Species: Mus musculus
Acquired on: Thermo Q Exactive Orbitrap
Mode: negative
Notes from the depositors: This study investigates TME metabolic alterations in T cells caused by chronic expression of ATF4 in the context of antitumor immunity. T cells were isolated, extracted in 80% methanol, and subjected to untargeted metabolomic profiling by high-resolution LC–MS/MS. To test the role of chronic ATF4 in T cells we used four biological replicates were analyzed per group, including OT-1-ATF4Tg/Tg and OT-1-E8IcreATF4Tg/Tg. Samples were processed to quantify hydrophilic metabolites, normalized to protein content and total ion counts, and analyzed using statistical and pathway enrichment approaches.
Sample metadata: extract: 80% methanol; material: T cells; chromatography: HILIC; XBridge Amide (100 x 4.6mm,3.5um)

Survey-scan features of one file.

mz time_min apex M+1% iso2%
221.9843 8.68 3.9e5 - -
206.0104 8.68 3.3e5 - -
271.0038 8.68 2.4e5 - -
123.9702 8.68 1.0e5 - -
125.0044 8.68 9.6e4 - -
124.0135 8.68 8.8e4 - -
130.0473 8.68 7.9e4 - -
326.1107 8.68 7.0e4 - -
537.0066 8.68 5.2e4 - -
190.0721 8.68 4.7e4 - -
187.0612 8.68 4.3e4 - -
411.9929 8.68 3.9e4 - -
138.0304 8.68 3.3e4 - -
303.0833 8.68 3.2e4 - -
86.0251 8.68 3.2e4 - -
521.0327 8.68 3.1e4 - -
94.9720 8.68 2.9e4 - -
201.0404 8.68 2.7e4 - -
374.0371 8.68 2.4e4 - -
596.9457 8.68 2.4e4 - -
267.2330 8.68 2.3e4 - -
125.0069 8.71 2.3e5 - -
130.0824 8.71 1.8e5 - -
130.0831 8.71 1.7e5 - -
128.0313 8.71 9.4e4 - -
499.0512 8.71 6.8e4 - -
201.0769 8.71 3.9e4 - -
558.9903 8.71 3.6e4 - -
78.0351 8.71 3.5e4 - -
223.9818 8.71 3.4e4 - -
396.0187 8.71 2.8e4 - -
175.0724 8.71 2.6e4 - -
217.0716 8.71 2.6e4 - -
384.9552 8.71 2.3e4 - -
124.0121 8.74 2.1e5 - -
124.0152 8.74 4.9e4 - -
124.0173 8.74 3.4e4 - -
303.9876 8.74 2.8e4 - -
92.0346 8.77 4.4e5 - -
159.0663 8.77 2.2e5 - -
304.0707 8.77 1.4e5 - -
124.0441 8.77 7.8e4 - -
187.0249 8.77 3.5e4 - -
69.0094 8.77 2.4e4 - -
241.0927 8.80 8.1e4 - -
133.0142 8.80 6.2e4 - -
189.0769 8.80 5.8e4 - -
241.0118 8.80 5.6e4 - -
371.1367 8.80 5.2e4 - -
141.0111 8.80 4.7e4 - -
185.1183 8.80 3.2e4 - -
78.9861 8.80 2.3e4 - -
171.0412 8.80 1.8e4 - -
104.0433 8.80 1.7e4 - -
130.2444 8.83 6.2e4 - -
129.0325 8.83 5.5e4 - -
203.0561 8.83 4.5e4 - -
174.0772 8.83 2.6e4 - -
88.9373 8.85 1.2e5 - -
205.0722 8.85 3.7e4 - -
369.1214 8.85 3.2e4 - -
108.0455 8.85 2.6e4 - -
179.0825 8.85 2.6e4 - -
185.0568 8.85 2.5e4 - -
157.0700 8.85 2.2e4 - -
124.0511 8.85 1.8e4 - -
218.1032 8.85 1.8e4 - -
88.9362 8.88 2.6e5 - -
212.0330 8.88 2.2e5 - -
196.0590 8.88 1.7e5 - -
281.2485 8.88 9.9e4 - -
211.0013 8.88 7.6e4 - -
175.0612 8.88 7.4e4 - -
128.1873 8.88 6.8e4 - -
294.1193 8.88 5.1e4 - -
115.9402 8.88 4.9e4 - -
125.0244 8.88 3.9e4 - -
140.8407 8.88 3.7e4 - -
118.8983 8.88 3.1e4 - -
156.7838 8.88 2.6e4 - -
210.0440 8.88 2.3e4 - -
229.1191 8.88 2.0e4 - -
175.0248 8.91 3.1e5 - -
85.0298 8.91 9.5e4 - -
167.0210 8.91 9.2e4 - -
89.0148 8.91 7.3e4 - -
182.9700 8.91 4.5e4 - -
166.9962 8.91 3.2e4 - -
114.0886 8.91 2.9e4 - -
152.0353 8.91 2.4e4 - -
242.0516 8.91 2.2e4 - -
128.0195 8.91 2.1e4 - -
267.2326 8.91 2.0e4 - -
116.0385 8.91 1.9e4 - -
130.0511 8.94 4.3e5 - -
152.9863 8.94 7.4e4 - -
116.8859 8.94 5.5e4 - -
114.0528 8.94 4.7e4 - -
115.0532 8.94 3.4e4 - -
89.0436 8.94 2.4e4 - -
239.0771 8.97 3.9e5 10 -
130.0823 8.97 2.0e5 - -
99.0087 8.97 1.7e5 - -
113.0244 8.97 1.7e5 - -
143.0348 8.97 1.6e5 - -
245.0430 8.97 1.4e5 - -
223.0199 8.97 9.5e4 - -
337.0544 8.97 4.1e4 - -
117.0249 8.97 4.0e4 - -
128.0746 8.97 3.7e4 - -
116.9849 8.97 3.6e4 - -
269.0876 8.97 2.7e4 - -
200.1291 8.97 2.7e4 - -
165.0405 9.00 1.0e5 - -
297.0825 9.00 5.5e4 - -
158.9117 9.00 3.7e4 - -
143.1077 9.00 2.8e4 - -
434.2664 9.00 2.0e4 - -
165.0193 9.03 1.7e5 - -
123.0281 9.03 1.0e5 - -
89.0150 9.03 9.2e4 - -
117.1519 9.03 7.1e4 - -
130.0698 9.03 4.7e4 - -
141.0218 9.03 4.4e4 - -
128.0186 9.03 2.7e4 - -
212.0905 9.03 2.7e4 - -
173.1183 9.03 2.6e4 - -
117.0332 9.03 2.3e4 - -
188.0926 9.03 2.2e4 - -
135.8947 9.03 2.2e4 - -
130.0510 9.06 4.2e5 - -
157.9942 9.06 3.0e5 18 -
89.1127 9.06 2.7e5 - -
117.0556 9.06 2.0e5 - -
141.0113 9.06 5.8e4 - -
127.9965 9.06 5.8e4 - -
156.9841 9.06 4.4e4 - -
157.1971 9.06 3.1e4 - -
140.9719 9.06 2.2e4 - -
166.0509 9.06 2.1e4 - -
156.9379 9.06 1.9e4 - -
238.9937 9.08 1.0e5 - -
111.0087 9.08 6.9e4 - -
116.0678 9.08 6.6e4 - -
119.0304 9.08 3.7e4 - -
155.0826 9.08 3.6e4 - -
149.0470 9.08 3.6e4 - -
130.0975 9.08 3.1e4 - -
336.9710 9.08 2.1e4 - -
119.0000 9.08 1.8e4 - -
124.0509 9.08 1.7e4 - -
225.0039 9.11 7.8e4 - -
123.9021 9.11 2.4e4 - -
141.0554 9.11 2.3e4 - -
192.0878 9.11 2.2e4 - -
130.2428 9.14 1.6e5 - -
129.9308 9.14 1.1e5 - -
89.0343 9.14 6.7e4 - -
184.0727 9.14 3.5e4 - -
115.9416 9.14 2.8e4 - -
129.2096 9.14 2.5e4 - -
89.2011 9.14 2.2e4 - -
169.9917 9.14 2.1e4 - -
170.0571 9.14 2.1e4 - -
116.0386 9.14 2.0e4 - -
255.1964 9.14 2.0e4 - -
130.0827 9.17 1.8e5 - -
218.0668 9.17 1.3e5 - -
171.1026 9.17 6.4e4 - -
116.2029 9.17 5.6e4 - -
254.9675 9.17 4.8e4 - -
141.1926 9.17 4.0e4 - -
83.0505 9.17 3.7e4 - -
110.8989 9.17 3.4e4 - -
207.0885 9.17 2.3e4 - -
190.1086 9.17 2.2e4 - -
128.9012 9.17 1.9e4 - -
101.0607 9.20 4.1e4 - -
227.0048 9.20 2.8e4 - -
205.0350 9.20 2.6e4 - -
130.0662 9.20 2.1e4 - -
163.0148 9.20 2.1e4 - -
114.9704 9.20 2.0e4 - -
92.0116 9.20 1.7e4 - -
178.0619 9.20 1.7e4 - -
197.0067 9.23 8.0e4 - -
212.9805 9.23 7.2e4 - -
231.0145 9.23 6.8e4 - -
156.9975 9.23 6.0e4 - -
166.9962 9.23 2.9e4 - -
188.9364 9.23 2.1e4 - -
61.0202 9.23 2.0e4 - -
171.0411 9.23 1.9e4 - -
150.9803 9.26 2.7e4 - -
90.0189 9.26 2.1e4 - -
242.2204 9.26 2.1e4 - -
116.0675 9.28 6.1e4 - -
286.0601 9.28 5.4e4 - -
108.9019 9.28 4.7e4 - -
224.1039 9.28 4.6e4 - -
129.0325 9.28 3.5e4 - -
132.8678 9.28 2.6e4 - -
138.0303 9.28 2.5e4 - -
232.0824 9.28 2.1e4 - -
141.0227 9.31 5.9e4 - -
308.0985 9.31 3.0e4 - -
88.8489 9.31 2.9e4 - -
196.0543 9.31 2.0e4 - -
209.0931 9.31 1.9e4 - -
124.0516 9.31 1.9e4 - -
89.0341 9.34 8.8e4 - -
130.1046 9.34 4.8e4 - -
257.1141 9.34 3.3e4 - -
199.0975 9.34 2.4e4 - -
116.9285 9.34 2.2e4 - -
282.2521 9.34 2.0e4 - -
260.1122 9.34 1.9e4 - -
130.0511 9.37 4.0e5 - -
117.0557 9.37 1.9e5 - -
130.0827 9.37 1.9e5 - -
312.8228 9.37 1.3e5 - -
123.0564 9.37 9.0e4 - -
141.0113 9.37 5.9e4 - -
172.9578 9.37 3.6e4 - -
201.1132 9.37 2.5e4 - -
278.9289 9.37 1.9e4 - -
255.1349 9.37 1.7e4 - -
89.0219 9.40 2.7e5 - -
156.0013 9.40 4.5e4 - -
60.0198 9.40 2.7e4 - -
120.0124 9.40 2.1e4 - -
336.9709 9.40 1.8e4 - -
188.0563 9.43 1.4e5 - -
275.0536 9.43 5.3e4 - -
141.0621 9.43 2.0e4 - -
180.0779 9.43 1.9e4 - -
89.0474 9.46 1.4e5 - -
94.9807 9.46 8.7e4 - -
156.9976 9.46 6.1e4 - -
117.0078 9.46 5.0e4 - -
160.9114 9.46 3.3e4 - -
129.0605 9.46 3.0e4 - -
94.9251 9.46 2.5e4 - -
65.0144 9.49 3.8e5 5 -
89.1130 9.49 2.4e5 - -
88.9372 9.49 1.7e5 - -
129.9330 9.49 8.5e4 - -
89.0152 9.49 7.0e4 - -
69.0094 9.49 3.8e4 - -
130.0825 9.54 1.8e5 - -
222.1345 9.54 8.6e4 - -
146.9818 9.54 3.6e4 - -
129.0324 9.54 3.0e4 - -
154.0622 9.54 2.9e4 - -
138.9705 9.54 2.6e4 - -
129.0513 9.54 2.5e4 - -
89.0342 9.57 9.1e4 - -
130.1047 9.57 5.1e4 - -
119.0394 9.57 4.6e4 - -
167.0350 9.57 4.0e4 - -
245.0472 9.57 2.9e4 - -
156.0050 9.57 2.8e4 - -
203.0230 9.57 2.4e4 - -
164.0788 9.57 2.0e4 - -
174.9923 9.57 2.0e4 - -
169.0118 9.57 1.8e4 - -
116.0860 9.57 1.8e4 - -
210.0884 9.60 9.1e4 - -
128.0315 9.60 5.9e4 - -
131.0928 9.60 4.3e4 - -
147.0224 9.60 3.8e4 - -
152.0023 9.60 3.2e4 - -
158.0610 9.60 2.1e4 - -
174.0124 9.60 2.1e4 - -
174.0408 9.63 1.7e5 - -
146.8422 9.63 4.5e4 - -
147.2168 9.63 4.2e4 - -
87.0453 9.63 3.3e4 - -
147.0202 9.63 3.0e4 - -
115.0765 9.63 2.4e4 - -
170.0570 9.63 1.7e4 - -
130.0590 9.66 2.4e5 - -
117.0557 9.66 2.0e5 - -
188.0564 9.66 1.5e5 - -
89.0022 9.66 1.3e5 - -
231.0620 9.66 1.2e5 - -
128.0422 9.66 3.1e4 - -
116.0776 9.66 2.7e4 - -
220.9708 9.66 2.7e4 - -
124.0041 9.66 2.6e4 - -
138.0305 9.66 2.1e4 - -
167.9680 9.66 2.1e4 - -
116.0573 9.66 1.7e4 - -
190.0154 9.69 7.6e4 - -
205.9893 9.69 7.3e4 - -
261.0725 9.69 7.2e4 - -
63.9623 9.69 6.1e4 - -
165.9711 9.69 5.9e4 - -
347.1030 9.69 5.6e4 - -
181.9451 9.69 4.5e4 - -
77.0156 9.69 4.1e4 - -
136.9911 9.69 2.2e4 - -
234.0980 9.69 1.8e4 - -
130.0953 9.72 4.8e4 - -
64.9702 9.72 4.4e4 - -
226.0386 9.72 3.6e4 - -
195.0775 9.72 2.0e4 - -
239.0140 9.72 1.9e4 - -
129.0937 9.72 1.8e4 - -
217.0482 9.72 1.7e4 - -
89.1126 9.74 2.4e5 - -
130.2068 9.74 3.4e4 - -
119.1710 9.74 2.3e4 - -
87.9538 9.74 2.2e4 - -
128.0433 9.74 2.2e4 - -
176.0464 9.74 1.9e4 - -
124.0073 9.77 2.6e5 - -
177.0404 9.77 1.7e5 - -
170.0433 9.77 1.5e5 - -
166.0276 9.77 1.5e5 - -
212.0539 9.77 1.1e5 - -
126.9051 9.77 8.4e4 - -
215.0329 9.77 7.1e4 - -
89.0132 9.77 6.3e4 - -
168.0246 9.77 6.3e4 - -
208.9345 9.77 5.8e4 - -
188.0096 9.77 4.9e4 - -
275.0538 9.77 3.7e4 - -
208.0726 9.77 2.9e4 - -
175.0724 9.77 2.8e4 - -
92.0257 9.77 1.8e4 - -
130.0591 9.80 2.2e5 - -
186.0174 9.80 1.5e5 - -
228.0279 9.80 1.1e5 - -
88.0379 9.80 5.2e4 - -
203.9834 9.80 4.5e4 - -
320.0920 9.80 3.8e4 - -
88.0431 9.80 3.7e4 - -
147.0784 9.80 3.4e4 - -
199.0976 9.80 2.7e4 - -
88.0629 9.80 2.4e4 - -
265.0745 9.80 2.3e4 - -
94.0299 9.80 2.3e4 - -
261.1089 9.80 2.2e4 - -
176.0565 9.80 2.1e4 - -
85.0298 9.83 8.3e4 - -
90.0307 9.83 3.2e4 - -
132.0666 9.83 2.8e4 - -
163.0805 9.83 2.7e4 - -
124.0515 9.83 2.1e4 - -
132.0550 9.86 3.2e4 - -
78.0350 9.86 2.8e4 - -
133.0548 9.89 3.1e5 - -
130.0824 9.89 1.9e5 - -
133.0061 9.89 1.8e5 - -
283.2641 9.89 1.7e5 - -
130.0622 9.89 1.2e5 - -
133.0026 9.89 1.1e5 - -
133.0258 9.89 1.1e5 - -
130.0939 9.89 8.8e4 - -
116.0674 9.89 6.4e4 - -
206.9466 9.89 4.9e4 - -
228.9286 9.89 4.3e4 - -
116.1052 9.89 3.1e4 - -
90.0189 9.89 2.9e4 - -
190.1084 9.89 2.4e4 - -
162.0309 9.89 2.3e4 - -
207.0509 9.89 2.2e4 - -
185.0568 9.89 1.8e4 - -
71.0139 9.91 3.8e5 - -
289.0175 9.91 3.5e5 - -
267.0355 9.91 2.6e5 - -
275.0213 9.91 2.4e5 - -
304.9915 9.91 2.2e5 - -
215.0172 9.91 1.3e5 - -
72.9932 9.91 9.8e4 - -
269.2483 9.91 6.8e4 - -
274.0251 9.91 5.9e4 - -
252.9730 9.91 5.9e4 - -
136.0217 9.91 5.9e4 - -
147.0451 9.91 5.8e4 - -
190.9728 9.91 5.4e4 - -
249.0548 9.91 5.0e4 - -
130.0698 9.91 4.1e4 - -
152.0354 9.91 3.5e4 - -
154.9966 9.91 2.8e4 - -
104.0433 9.91 2.4e4 - -
303.0832 9.91 2.3e4 - -
167.0825 9.91 1.9e4 - -
124.0075 9.94 9.1e4 - -
116.0751 9.94 6.4e4 - -
268.9472 9.94 4.6e4 - -
132.9920 9.94 4.4e4 - -
230.9911 9.94 3.9e4 - -
138.0560 9.94 3.7e4 - -
165.0784 9.94 2.7e4 - -
100.0402 9.94 2.5e4 - -
231.0316 9.97 5.6e4 - -
141.0558 9.97 2.4e4 - -
232.0823 9.97 2.3e4 - -
